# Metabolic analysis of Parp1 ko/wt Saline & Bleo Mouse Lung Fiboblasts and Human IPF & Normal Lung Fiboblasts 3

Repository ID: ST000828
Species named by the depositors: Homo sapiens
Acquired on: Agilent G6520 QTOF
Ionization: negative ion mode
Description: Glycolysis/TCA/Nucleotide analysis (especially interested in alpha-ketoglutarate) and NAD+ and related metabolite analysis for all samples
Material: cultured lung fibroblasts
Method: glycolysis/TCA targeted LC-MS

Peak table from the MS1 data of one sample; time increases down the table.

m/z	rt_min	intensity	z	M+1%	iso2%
840.008	0.15	5.4e2	-	-	-
299.003	0.18	8.1e2	-	-	-
165.041	0.18	5.1e2	-	-	-
866.996	0.21	4.9e2	-	-	-
195.905	0.23	5.7e2	-	-	-
129.091	0.26	1.0e3	-	-	-
239.060	0.26	6.4e2	-	-	-
181.007	0.26	5.9e2	-	-	-
279.230	0.30	5.9e2	-	-	-
152.931	0.31	8.1e2	-	-	-
265.147	0.31	7.5e2	-	-	-
242.176	0.33	1.0e3	-	-	-
1092.133	0.33	9.5e2	-	-	-
968.998	0.33	8.1e2	-	-	-
707.994	0.33	7.4e2	-	-	-
984.996	0.33	7.2e2	-	-	-
725.515	0.33	6.2e2	1	63	-
840.006	0.33	6.1e2	-	-	-
233.153	0.33	6.1e2	-	-	-
924.046	0.33	5.7e2	-	-	-
909.992	0.33	5.1e2	-	-	-
120.138	0.33	5.0e2	-	-	-
952.017	0.33	5.0e2	-	-	-
311.164	0.35	7.3e2	-	-	-
117.016	0.35	6.7e2	-	-	-
968.992	0.35	6.5e2	-	-	-
137.034	0.36	6.3e2	-	-	-
388.822	0.36	5.2e2	-	-	-
345.086	0.38	9.8e2	-	-	-
130.089	0.38	6.5e2	-	-	-
339.027	0.38	5.1e2	-	-	-
225.077	0.40	5.7e2	-	-	-
165.043	0.41	7.1e2	-	-	-
329.092	0.41	6.0e2	-	-	-
305.019	0.43	7.8e2	-	-	-
271.086	0.43	6.5e2	-	-	-
313.078	0.45	6.2e2	-	-	-
276.049	0.45	6.1e2	-	-	-
262.063	0.46	9.0e2	-	-	-
293.179	0.46	5.3e2	-	-	-
298.998	0.48	6.0e2	-	-	-
232.923	0.48	5.9e2	-	-	-
325.012	0.50	7.0e2	-	-	-
195.904	0.50	6.2e2	-	-	-
174.956	0.51	6.2e2	-	-	-
211.062	0.51	4.9e2	-	-	-
130.085	0.53	7.9e2	-	-	-
176.891	0.53	6.1e2	-	-	-
316.061	0.54	7.7e2	-	-	-
286.103	0.54	7.1e2	-	-	-
185.152	0.56	5.5e2	-	-	-
181.005	0.56	5.3e2	-	-	-
380.993	0.56	5.3e2	-	-	-
724.492	0.58	6.9e2	-	-	-
725.507	0.58	5.7e2	-	-	-
469.946	0.58	5.1e2	-	-	-
357.932	0.59	7.3e2	-	-	-
258.919	0.59	6.1e2	-	-	-
723.482	0.59	5.6e2	-	-	-
158.126	0.59	5.1e2	-	-	-
134.971	0.61	7.3e2	-	-	-
138.019	0.61	5.7e2	-	-	-
388.130	0.61	5.2e2	-	-	-
380.989	0.66	5.4e2	-	-	-
311.168	0.68	8.0e2	-	-	-
116.072	0.68	5.6e2	-	-	-
316.060	0.69	8.3e2	-	-	-
1006.972	0.69	4.9e2	-	-	-
209.069	0.71	7.3e2	-	-	-
130.087	0.71	7.2e2	-	-	-
724.479	0.73	7.2e2	-	-	-
422.105	0.73	5.0e2	-	-	-
345.090	0.74	9.0e2	-	-	-
225.078	0.76	7.7e2	-	-	-
176.895	0.76	5.7e2	-	-	-
195.810	0.76	5.4e2	-	-	-
277.048	0.76	5.4e2	-	-	-
177.039	0.78	8.9e2	-	-	-
195.905	0.79	8.2e2	-	-	-
709.940	0.81	7.8e2	-	-	-
152.932	0.81	7.7e2	-	-	-
725.520	0.81	6.7e2	-	-	-
724.493	0.81	6.0e2	-	-	-
201.039	0.81	5.4e2	-	-	-
249.975	0.81	5.2e2	-	-	-
924.053	0.81	4.9e2	-	-	-
757.975	0.83	9.2e2	-	-	-
952.014	0.83	8.7e2	-	-	-
265.147	0.83	8.1e2	-	-	-
882.994	0.83	7.5e2	-	-	-
503.964	0.83	7.5e2	-	-	-
325.011	0.83	7.2e2	-	-	-
197.061	0.83	7.1e2	-	-	-
840.006	0.83	6.5e2	-	-	-
609.950	0.83	6.5e2	-	-	-
707.992	0.83	5.5e2	-	-	-
293.179	0.83	5.1e2	-	-	-
199.170	0.84	7.6e2	-	-	-
994.028	0.84	7.3e2	-	-	-
242.215	0.86	6.1e2	-	-	-
345.008	0.86	5.9e2	-	-	-
960.976	0.86	5.8e2	-	-	-
250.040	0.88	9.0e2	-	-	-
388.135	0.88	5.3e2	-	-	-
92.927	0.93	8.3e2	-	-	-
135.038	0.93	5.1e2	-	-	-
286.100	0.94	6.5e2	-	-	-
158.083	0.94	5.5e2	-	-	-
305.020	0.96	7.7e2	-	-	-
117.017	0.96	5.4e2	-	-	-
239.057	0.98	8.9e2	-	-	-
258.917	0.98	7.8e2	-	-	-
828.987	0.98	7.2e2	-	-	-
262.060	0.98	6.8e2	-	-	-
165.039	1.01	8.7e2	-	-	-
325.017	1.01	7.5e2	-	-	-
195.906	1.01	6.7e2	-	-	-
242.178	1.03	6.8e2	-	-	-
423.089	1.03	5.9e2	-	-	-
151.053	1.04	5.8e2	-	-	-
211.066	1.06	7.4e2	-	-	-
177.041	1.08	8.6e2	-	-	-
724.485	1.09	6.8e2	-	-	-
354.850	1.09	5.3e2	-	-	-
265.148	1.12	6.9e2	-	-	-
347.083	1.12	6.0e2	-	-	-
388.132	1.12	5.5e2	-	-	-
223.027	1.14	8.7e2	-	-	-
357.932	1.14	7.8e2	-	-	-
157.082	1.14	5.2e2	-	-	-
262.058	1.16	6.7e2	-	-	-
269.242	1.17	7.1e2	-	-	-
329.094	1.17	5.5e2	-	-	-
978.978	1.19	7.9e2	-	-	-
715.970	1.21	1.1e3	-	-	-
130.086	1.21	5.8e2	-	-	-
303.228	1.22	6.5e2	-	-	-
158.122	1.22	5.5e2	-	-	-
276.053	1.22	5.2e2	-	-	-
279.228	1.22	5.1e2	-	-	-
271.156	1.22	5.0e2	-	-	-
150.932	1.24	1.0e3	-	-	-
1005.010	1.24	5.5e2	-	-	-
311.166	1.24	5.2e2	-	-	-
177.038	1.26	8.4e2	-	-	-
725.504	1.26	6.6e2	-	-	-
262.062	1.26	5.5e2	-	-	-
209.068	1.27	7.1e2	-	-	-
293.178	1.27	6.1e2	-	-	-
195.031	1.27	5.8e2	-	-	-
286.105	1.29	7.7e2	-	-	-
165.042	1.29	6.9e2	-	-	-
347.080	1.29	5.6e2	-	-	-
242.172	1.31	9.1e2	-	-	-
151.052	1.31	8.3e2	-	-	-
195.903	1.31	6.6e2	-	-	-
989.014	1.31	4.9e2	-	-	-
999.018	1.32	7.9e2	-	-	-
968.994	1.32	6.7e2	-	-	-
858.976	1.32	6.4e2	-	-	-
152.935	1.34	6.4e2	-	-	-
449.101	1.34	5.6e2	-	-	-
503.962	1.34	5.3e2	-	-	-
210.930	1.36	7.7e2	-	-	-
984.995	1.37	5.2e2	-	-	-
258.918	1.39	8.7e2	-	-	-
137.030	1.39	5.2e2	-	-	-
1006.976	1.39	5.0e2	-	-	-
181.008	1.39	4.9e2	-	-	-
693.970	1.42	1.0e3	-	-	-
299.003	1.42	6.8e2	-	-	-
185.151	1.42	4.9e2	-	-	-
174.991	1.44	9.9e2	-	-	-
305.015	1.44	8.8e2	-	-	-
417.074	1.44	7.4e2	-	-	-
325.014	1.44	7.2e2	-	-	-
305.242	1.44	6.2e2	-	-	-
173.953	1.46	5.0e2	-	-	-
176.892	1.46	4.9e2	-	-	-
211.064	1.49	8.0e2	-	-	-
250.038	1.49	7.1e2	-	-	-
232.923	1.51	5.0e2	-	-	-
210.933	1.54	5.7e2	-	-	-
192.959	1.54	4.9e2	-	-	-
1015.988	1.54	4.9e2	-	-	-
469.945	1.56	6.1e2	-	-	-
176.989	1.57	1.0e3	-	-	-
183.005	1.57	9.1e2	-	-	-
269.246	1.57	7.2e2	-	-	-
311.170	1.57	6.1e2	-	-	-
481.960	1.57	6.0e2	-	-	-
142.018	1.57	5.2e2	-	-	-
199.170	1.59	6.7e2	-	-	-
724.979	1.59	5.8e2	-	-	-
599.526	1.61	8.5e2	1	50	42
276.048	1.61	5.0e2	-	-	-
571.495	1.62	1.1e3	-	-	-
150.934	1.64	1.0e3	-	-	-
313.078	1.66	1.0e3	-	-	-
176.984	1.66	8.6e2	-	-	-
